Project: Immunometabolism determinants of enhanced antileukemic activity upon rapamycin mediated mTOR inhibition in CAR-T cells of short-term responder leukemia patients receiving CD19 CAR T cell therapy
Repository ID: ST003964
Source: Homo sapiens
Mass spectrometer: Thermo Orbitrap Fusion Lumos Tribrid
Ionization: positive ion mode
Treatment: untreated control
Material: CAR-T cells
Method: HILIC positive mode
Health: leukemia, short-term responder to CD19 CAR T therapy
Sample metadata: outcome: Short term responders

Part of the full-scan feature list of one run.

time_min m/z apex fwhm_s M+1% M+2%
15.19 129.102 9.4e5 10 - -
15.19 127.086 7.0e5 10 7 -
15.19 88.095 4.5e5 3 - -
15.19 84.044 3.1e5 10 - -
15.19 111.055 1.9e5 13 - -
15.19 130.134 1.3e6 3 - -
15.19 113.107 1.3e6 11 - -
15.19 113.071 9.8e5 7 - -
15.19 99.092 8.7e5 7 - -
15.19 87.055 6.8e5 6 - -
15.19 110.071 6.6e5 3 - -
15.19 128.082 6.6e5 7 - -
15.19 117.102 5.1e5 6 - -
15.19 70.065 4.4e5 2 - -
15.19 112.095 2.8e5 14 - -
15.19 96.081 2.7e5 14 - -
15.22 100.063 1.3e6 3 - -
15.22 114.103 1.3e6 6 - -
15.22 99.092 7.6e5 4 - -
15.22 86.060 5.8e5 3 - -
15.22 115.087 5.6e5 11 - -
15.22 84.081 4.6e5 7 - -
15.22 75.055 3.1e5 4 - -
15.22 107.060 1.3e5 10 - -
15.23 81.045 1.1e6 3 - -
15.23 82.053 3.7e5 6 - -
15.23 115.075 1.5e5 9 - -
15.25 84.081 3.9e5 3 - -
15.25 97.065 1.3e5 9 - -
15.26 119.081 8.9e5 3 - -
15.26 136.022 3.7e5 18 - -
15.26 125.096 1.3e5 10 - -
15.28 82.052 4.1e5 3 - -
15.30 129.102 1.2e6 2 10 -
15.30 127.086 8.9e5 3 - -
15.30 125.107 4.8e5 2 - -
15.30 76.039 4.6e5 8 - -
15.30 86.084 3.9e5 2 - -
15.31 88.076 1.4e6 3 - -
15.31 128.082 1.2e6 3 6 -
